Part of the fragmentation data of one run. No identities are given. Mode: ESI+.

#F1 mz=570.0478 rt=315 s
#m/e  I(rel)
80.054  22
87.041  15
89.058  44
99.985  8
102.066  38
117.089  8
124.078  35
133.084  100
144.075  18
146.092  22
155.098  16
164.095  7
166.088  23
175.085  8
177.110  29
188.102  14
210.115  8
221.130  9
235.797  8
236.125  7
254.144  14
525.283  8

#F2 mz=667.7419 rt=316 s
#m/e  I(rel)
80.054  23
89.059  71
102.068  27
113.060  8
117.091  8
124.079  71
131.068  11
133.085  100
144.076  16
146.093  33
155.099  12
164.102  12
166.088  17
177.111  55
188.101  30
190.118  9
199.123  20
210.115  22
221.137  11
232.129  15
265.160  10
622.019  12

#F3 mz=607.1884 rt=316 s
#m/e  I(rel)
73.029  10
80.052  11
87.044  16
89.058  86
102.067  51
124.079  63
131.067  14
133.084  100
144.074  23
146.093  35
155.098  18
166.088  33
168.106  17
175.093  17
177.112  53
188.101  20
191.768  14
221.135  19
232.130  14
254.142  17
349.184  12
569.315  9

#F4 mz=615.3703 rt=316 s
#m/e  I(rel)
73.027  19
80.055  10
87.043  12
89.059  58
102.066  12
117.091  12
124.079  49
133.084  100
144.075  30
146.093  18
155.097  19
166.089  30
168.106  12
177.110  59
188.103  23
190.118  13
199.126  11
210.112  15
221.135  17
232.129  9
254.142  9
525.289  8

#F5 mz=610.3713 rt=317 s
#m/e  I(rel)
73.027  10
80.054  10
87.044  12
89.058  52
102.067  24
124.078  33
133.085  100
144.074  20
146.094  16
155.098  19
166.088  31
168.107  12
175.094  8
177.113  34
188.100  18
199.094  10
199.124  6
210.114  13
221.122  10
232.126  15
254.144  8
262.122  8

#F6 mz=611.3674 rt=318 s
#m/e  I(rel)
87.042  10
89.058  41
90.062  7
102.067  23
124.079  51
133.085  100
134.091  11
137.061  10
144.075  20
146.091  22
155.095  17
165.080  10
166.087  15
168.106  17
177.111  47
178.115  6
188.103  11
199.124  7
203.102  10
221.136  21
254.139  12
287.141  7

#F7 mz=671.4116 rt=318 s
#m/e  I(rel)
89.060  24
102.066  28
111.072  12
124.079  62
133.084  100
144.075  30
146.090  16
155.100  10
166.088  38
168.106  24
175.097  9
177.111  50
188.100  16
190.124  19
199.120  12
210.114  16
219.117  9
221.135  23
232.127  19
265.164  11
276.149  8
393.209  10

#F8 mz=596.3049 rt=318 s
#m/e  I(rel)
80.054  22
87.043  10
89.059  55
102.066  30
117.089  15
124.079  59
133.084  100
144.076  23
146.092  22
155.097  27
166.089  19
175.095  11
177.109  71
188.101  24
190.118  11
210.113  11
221.137  12
254.143  10
265.153  10
349.185  10
525.283  10
596.303  10

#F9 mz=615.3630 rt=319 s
#m/e  I(rel)
80.053  9
89.060  50
102.066  26
124.080  40
133.085  100
134.087  9
137.062  10
144.075  29
146.091  20
155.097  10
166.086  19
177.111  54
178.113  10
188.101  15
190.118  10
199.125  9
210.117  29
221.115  10
221.136  25
232.127  14
254.142  15
265.162  9

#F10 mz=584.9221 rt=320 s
#m/e  I(rel)
73.028  15
80.053  23
87.043  18
89.058  44
102.066  49
111.072  8
124.079  60
133.084  100
134.089  12
144.076  19
146.091  22
155.098  24
166.089  48
177.110  68
188.103  27
193.113  9
210.116  18
221.132  8
254.142  15
349.189  11
437.232  10
481.260  9

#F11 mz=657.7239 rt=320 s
#m/e  I(rel)
73.028  5
80.053  6
87.043  11
89.059  33
102.066  20
124.079  32
133.084  100
134.086  5
144.076  5
146.092  10
166.090  29
168.105  10
175.089  10
177.111  33
188.101  7
190.118  10
207.780  5
210.117  10
221.134  11
232.133  7
235.792  6
655.279  6

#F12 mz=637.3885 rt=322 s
#m/e  I(rel)
80.052  20
87.046  16
89.059  63
102.067  27
124.079  35
131.069  11
133.084  100
144.075  34
146.091  49
155.098  16
166.087  28
168.107  17
177.110  48
188.105  11
206.772  9
210.112  11
221.135  21
232.126  19
254.144  15
265.159  19
371.219  9
596.337  10

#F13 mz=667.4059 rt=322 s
#m/e  I(rel)
80.054  11
87.042  7
89.058  54
102.067  14
124.078  32
133.084  100
144.074  8
146.093  12
155.097  10
165.080  7
166.090  15
177.109  49
188.103  18
190.124  8
192.109  8
199.090  7
210.116  20
221.136  13
232.123  12
265.140  7
279.819  7
622.027  7

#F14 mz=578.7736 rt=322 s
#m/e  I(rel)
73.063  14
80.054  17
87.040  8
89.058  57
102.066  35
124.080  32
133.084  100
134.090  14
144.076  36
146.092  42
155.097  22
166.090  40
168.106  8
177.110  50
178.112  9
188.103  19
210.114  13
212.132  10
221.136  28
232.124  11
349.181  10
481.263  10

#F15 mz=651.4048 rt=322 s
#m/e  I(rel)
87.040  10
89.059  41
102.067  45
117.089  8
124.078  33
133.084  100
144.074  26
146.091  23
166.090  32
168.102  13
177.111  60
188.099  16
207.780  9
210.112  12
221.138  11
232.126  15
243.147  8
250.801  9
254.137  8
265.144  11
266.142  8
327.198  9

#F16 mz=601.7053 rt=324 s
#m/e  I(rel)
73.028  8
80.054  19
89.059  56
102.065  30
117.088  8
124.079  39
131.070  11
133.084  100
144.074  32
146.090  20
155.097  9
166.088  13
168.103  11
177.109  46
188.063  8
188.100  21
210.114  17
212.126  9
219.109  9
221.135  8
254.138  12
415.252  7

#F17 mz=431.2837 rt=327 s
#m/e  I(rel)
105.068  7
119.083  7
143.086  6
145.099  14
147.115  14
159.115  17
161.132  6
183.117  6
199.146  12
213.161  11
227.178  7
239.176  6
245.153  13
254.202  8
355.263  100
356.266  48
357.267  11
393.209  29
394.213  9
411.219  46
412.224  19
429.231  71

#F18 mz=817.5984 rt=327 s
#m/e  I(rel)
355.261  100
356.265  27
373.272  94
374.276  26
391.283  5

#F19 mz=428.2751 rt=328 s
#m/e  I(rel)
245.151  7
355.261  100
356.266  26
373.271  6

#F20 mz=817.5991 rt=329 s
#m/e  I(rel)
355.262  100
356.266  25
373.273  73
374.276  22

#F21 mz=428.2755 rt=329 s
#m/e  I(rel)
245.156  5
355.262  100
356.266  34
373.272  9

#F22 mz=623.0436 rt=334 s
#m/e  I(rel)
89.059  11
125.991  5
133.085  10
166.088  5
248.978  6
289.940  6
331.952  8
351.958  8
393.969  15
413.977  9
415.972  10
455.991  18
457.985  7
475.993  15
477.989  33
540.005  100
541.005  8
558.018  21

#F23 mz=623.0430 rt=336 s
#m/e  I(rel)
89.058  10
133.083  7
144.076  5
289.938  5
331.953  10
351.960  4
393.970  13
413.975  9
415.973  10
455.985  18
475.992  24
477.988  36
540.005  100
541.009  12
558.015  38

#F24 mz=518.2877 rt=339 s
#m/e  I(rel)
89.058  4
174.067  4
177.106  5
238.965  5
273.123  5
375.176  5
395.223  35
396.219  6
397.230  9
413.233  39
414.237  8
431.246  72
432.246  18
433.247  4
449.255  54
450.259  21
467.268  100
468.272  29

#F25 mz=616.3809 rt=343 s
#m/e  I(rel)
80.054  16
89.060  48
102.067  34
107.068  12
117.995  14
120.047  12
124.076  20
133.085  100
134.085  17
144.075  58
149.082  21
155.097  19
166.086  33
177.110  88
178.112  14
221.136  26
279.815  13
287.145  15
298.166  12
437.230  16
492.265  13
539.855  14

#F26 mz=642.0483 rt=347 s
#m/e  I(rel)
73.028  22
89.058  41
102.066  34
117.087  18
133.084  100
143.965  16
144.074  47
146.093  20
155.101  24
159.106  21
166.088  52
168.111  19
177.111  47
190.120  31
210.113  28
221.140  24
254.140  22
294.741  16
391.189  23
547.353  18
615.999  17

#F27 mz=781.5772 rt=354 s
#m/e  I(rel)
337.251  27
338.251  7
355.262  100
356.267  24
357.274  7
373.272  90
374.274  39
375.279  6
391.282  46
392.286  14

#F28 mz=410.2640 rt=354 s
#m/e  I(rel)
95.085  14
173.130  10
179.066  12
188.916  12
241.195  11
247.168  25
319.240  13
337.251  30
355.261  100
356.265  40
357.266  16
373.271  67
374.278  22
392.251  10

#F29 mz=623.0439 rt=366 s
#m/e  I(rel)
289.942  5
331.953  9
351.957  5
353.955  5
393.967  19
395.967  5
413.975  12
415.971  14
455.986  17
457.983  6
475.994  21
477.988  42
540.005  100
541.013  11
558.016  26

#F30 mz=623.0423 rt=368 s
#m/e  I(rel)
331.952  12
351.958  5
393.970  17
413.979  13
415.968  10
455.986  17
475.993  22
477.989  29
478.986  5
540.005  100
541.007  12
558.016  36

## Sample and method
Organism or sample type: Homo sapiens
Mass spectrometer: maXis
Clinical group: Crohn's disease
Material: feces
Data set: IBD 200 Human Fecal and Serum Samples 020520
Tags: human, fecal, IBD
